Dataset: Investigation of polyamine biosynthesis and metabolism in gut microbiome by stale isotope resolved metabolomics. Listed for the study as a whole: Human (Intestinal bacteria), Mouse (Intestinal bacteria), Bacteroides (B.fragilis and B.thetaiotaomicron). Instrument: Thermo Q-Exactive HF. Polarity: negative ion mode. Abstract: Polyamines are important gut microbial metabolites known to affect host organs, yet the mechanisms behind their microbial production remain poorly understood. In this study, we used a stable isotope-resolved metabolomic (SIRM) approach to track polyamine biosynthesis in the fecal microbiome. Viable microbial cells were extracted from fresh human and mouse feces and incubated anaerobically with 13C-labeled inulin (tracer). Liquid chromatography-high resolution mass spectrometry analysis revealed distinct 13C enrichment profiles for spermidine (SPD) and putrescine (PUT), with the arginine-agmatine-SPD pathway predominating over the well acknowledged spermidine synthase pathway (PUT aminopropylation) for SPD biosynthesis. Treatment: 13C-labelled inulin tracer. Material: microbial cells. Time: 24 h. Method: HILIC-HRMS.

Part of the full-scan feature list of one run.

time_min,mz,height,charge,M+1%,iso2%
19.06,121.0270,5.2e5,-,-,-
19.08,91.0197,4.9e6,-,-,-
19.08,68.9936,1.5e6,-,-,-
19.08,93.0322,6.5e5,-,-,-
19.08,59.0118,4.5e5,-,-,-
19.10,68.9936,1.1e6,-,-,-
19.10,115.0740,1.1e6,-,-,-
19.11,61.9862,3.4e6,-,-,-
19.15,68.9936,1.0e6,-,-,-
19.18,59.0118,4.6e5,1,6,-
19.19,61.9943,1.7e6,-,-,-
19.20,65.0124,5.6e5,-,-,-
19.20,84.0068,5.0e5,-,-,-
19.21,121.0270,5.1e5,-,-,-
19.22,91.0197,4.8e6,-,-,-
19.22,61.9862,2.4e6,-,-,-
19.22,101.0584,1.9e6,-,-,-
19.22,68.9936,1.6e6,-,-,-
19.22,96.9673,7.5e5,-,-,-
19.22,87.0428,6.5e5,-,-,-
19.22,93.0322,6.5e5,1,10,-
19.22,115.0740,1.4e6,-,-,-
19.22,146.9634,5.7e5,-,-,-
19.22,143.1052,4.8e5,-,-,-
19.23,59.0118,5.2e5,-,-,-
19.24,101.0584,1.8e6,-,-,-
19.24,61.9944,1.5e6,-,-,-
19.27,68.9936,1.2e6,-,-,-
19.27,100.9832,8.3e5,-,-,-
19.28,115.0740,1.1e6,-,-,-
19.30,91.0197,3.7e6,-,-,-
19.31,100.9832,1.6e6,-,-,-
19.32,101.0584,1.5e6,-,-,-
19.35,93.0322,5.1e5,-,-,-
19.35,91.0197,3.2e6,-,-,-
19.36,101.0584,1.5e6,-,-,-
19.37,62.9952,1.1e6,-,-,-
19.37,61.9862,2.6e6,1,3,-
19.38,84.0068,9.4e5,-,-,-
19.38,144.9729,8.6e5,-,-,-
19.39,100.9832,9.4e6,-,-,-
19.39,91.0197,6.3e6,1,2,-
19.39,101.0584,2.6e6,1,5,-
19.39,68.9936,2.0e6,-,-,-
19.39,115.0740,1.6e6,-,-,-
19.39,146.9634,6.9e5,-,-,-
19.39,121.0270,6.7e5,1,9,-
19.39,143.1052,5.9e5,-,-,-
19.39,65.0124,1.1e6,1,4,-
19.39,87.0428,9.0e5,-,-,-
19.39,59.0118,7.0e5,1,5,-
19.39,94.9782,5.8e5,-,-,-
19.43,140.9756,1.1e6,-,-,-
19.44,101.0584,2.1e6,-,-,-
19.44,146.9634,5.5e5,-,-,-
19.44,100.9832,1.2e7,1,1,-
19.44,68.9936,1.4e6,-,-,-
19.44,59.0118,5.8e5,-,-,-
19.47,100.9832,1.3e7,-,-,-
19.49,122.9651,5.3e6,-,-,-
19.49,101.0584,1.7e6,-,-,-
19.49,61.9944,1.5e6,-,-,-
19.49,68.9936,1.3e6,-,-,-
19.49,61.0034,8.3e5,-,-,-
19.51,91.0197,4.0e6,-,-,-
19.52,65.0124,6.8e5,-,-,-
19.52,121.0270,5.8e5,-,-,-
19.53,100.9832,2.1e7,-,-,-
19.53,91.0197,4.2e6,-,-,-
19.54,62.9952,1.1e6,-,-,-
19.56,61.9862,8.9e5,-,-,-
19.57,167.9945,1.0e6,-,-,-
19.57,65.0124,5.5e5,-,-,-
19.58,122.9651,1.1e7,-,-,-
19.58,61.9862,1.1e6,-,-,-
19.60,61.9943,1.1e6,-,-,-
19.61,122.9651,2.0e7,-,-,-
19.61,115.0740,1.4e6,-,-,-
19.61,165.0383,1.3e6,-,-,-
19.62,140.9756,8.9e6,-,-,-
19.62,68.9936,1.2e6,-,-,-
19.64,61.9944,8.9e5,-,-,-
19.65,171.9578,1.2e7,-,-,-
19.65,140.9756,1.1e7,-,-,-
19.65,115.0740,1.2e6,-,-,-
19.67,74.9942,5.6e5,-,-,-
19.68,166.9548,8.6e6,-,-,-
19.69,91.0197,4.1e6,-,-,-
19.69,68.9935,1.4e6,-,-,-
19.69,147.9602,7.7e5,-,-,-
19.69,143.1052,5.8e5,-,-,-
19.69,74.9942,9.9e5,-,-,-
19.69,96.9859,6.6e5,-,-,-
19.74,166.9548,8.4e6,-,-,-
19.74,144.9729,5.6e6,-,-,-
19.74,68.9936,1.7e6,-,-,-
19.74,74.9942,1.5e6,-,-,-
19.74,61.9862,8.3e5,-,-,-
19.74,65.0124,7.7e5,-,-,-
19.74,59.0118,6.1e5,-,-,-
19.74,90.9890,5.1e5,-,-,-
19.75,96.9859,7.5e5,-,-,-
19.75,171.9578,1.4e7,-,-,-
19.75,140.9756,1.3e7,-,-,-
19.76,269.9436,4.9e5,-,-,-
19.76,74.9942,1.2e6,-,-,-
19.77,91.0197,4.6e6,1,2,-
19.78,65.9940,5.3e5,-,-,-
19.79,162.9575,2.9e6,-,-,-
19.79,166.9548,7.0e6,-,-,-
19.81,74.9942,1.7e6,-,-,-
19.81,91.0197,3.3e6,-,-,-
19.82,400.8643,1.9e7,1,4,-
19.82,334.8932,1.1e7,1,4,-
19.82,294.9009,9.6e6,1,4,-
19.82,166.9548,8.6e6,-,-,-
19.82,206.9473,7.8e6,1,3,2
19.82,347.8826,7.3e6,1,5,-
19.82,367.8786,6.4e6,1,5,-
19.82,162.9575,3.6e6,-,-,-
19.82,229.9327,6.7e5,-,-,-
19.82,314.8971,6.4e5,-,-,-
19.82,61.9862,5.7e5,-,-,-
19.83,312.9115,3.5e6,1,4,-
19.83,559.8094,1.8e6,-,-,-
19.83,484.8460,1.0e6,-,-,-
19.83,368.3803,5.2e5,2,59,-
19.84,293.9171,1.2e6,-,-,-
19.84,399.8803,7.3e5,-,-,-
19.84,401.3659,6.9e5,-,-,-
19.84,65.9940,6.8e5,-,-,-
19.84,526.8236,6.0e5,-,-,-
19.84,378.8826,5.9e5,-,-,-
19.84,453.8461,5.3e5,-,-,-
19.85,654.7823,6.4e5,-,-,-
19.87,61.9944,1.4e6,-,-,-
19.87,74.9942,1.9e6,-,-,-
19.87,59.0118,4.9e5,-,-,-
19.88,140.9756,1.6e7,-,-,-
19.88,506.8276,4.2e6,-,-,-
19.88,489.8490,1.4e6,-,-,-
19.88,326.9146,8.6e5,-,-,-
19.88,348.3843,6.8e5,-,-,-
19.88,791.7316,6.2e5,-,-,-
19.88,206.9836,6.1e5,-,-,-
19.88,230.9334,4.8e5,-,-,-
19.89,166.9548,1.5e7,1,3,-
19.89,91.0197,4.8e6,-,-,-
19.89,74.9942,1.8e6,-,-,-
19.89,101.9865,8.0e5,-,-,-
19.89,102.9875,6.7e5,-,-,-
19.90,91.0197,2.0e6,-,-,-
19.90,68.9935,8.7e5,-,-,-
19.92,166.9548,1.2e7,-,-,-
19.92,74.9942,1.8e6,-,-,-
19.92,150.9599,4.5e5,-,-,-
19.93,165.9708,9.9e5,-,-,-
19.93,65.9940,7.4e5,-,-,-
19.93,80.0095,6.2e5,-,-,-
19.93,277.9220,8.6e6,-,-,-
19.93,612.7911,5.6e6,-,-,-
19.93,440.8564,5.1e6,-,-,-
19.93,506.8276,3.9e6,-,-,-
19.93,359.8882,1.2e6,-,-,-
19.93,484.8460,1.1e6,-,-,-
19.93,632.7869,1.0e6,-,-,-
19.93,401.8671,9.6e5,-,-,-
19.93,383.8855,7.5e5,-,-,-
19.93,465.8513,4.7e5,-,-,-
19.94,312.9115,3.3e6,-,-,-
19.94,824.7180,2.7e6,-,-,-
19.94,665.7730,1.6e6,-,-,-
19.94,685.7684,1.1e6,-,-,-
19.94,738.7504,7.7e5,-,-,-
19.94,758.7467,7.3e5,-,-,-
19.94,771.7362,6.9e5,1,17,-
19.97,180.9581,6.7e6,-,-,-
19.97,286.9224,3.8e6,1,5,-
19.97,489.8490,1.6e6,-,-,-
19.97,90.9890,1.0e6,-,-,-
19.97,269.9436,7.3e5,-,-,-
19.97,302.9172,6.9e5,-,-,-
19.97,595.8126,6.5e5,-,-,-
19.97,613.7944,5.6e5,1,29,-
19.97,498.8492,4.7e5,-,-,-
19.98,171.9578,2.0e7,-,-,-
19.98,140.9756,1.6e7,1,2,1
19.98,718.7546,2.8e6,-,-,-
19.98,579.8055,1.3e6,-,-,-
19.98,408.8805,4.5e5,-,-,-
19.99,184.9653,2.3e7,1,3,-
19.99,166.9548,1.9e7,-,-,-
19.99,144.9729,1.1e7,1,2,-
19.99,91.0197,5.6e6,-,-,-
19.99,272.9192,4.7e6,-,-,-
19.99,343.8932,4.1e6,-,-,-
19.99,253.9245,2.5e6,1,4,-
19.99,449.8568,2.4e6,1,5,2
19.99,546.8200,2.3e6,-,-,-
19.99,74.9942,2.0e6,-,-,-
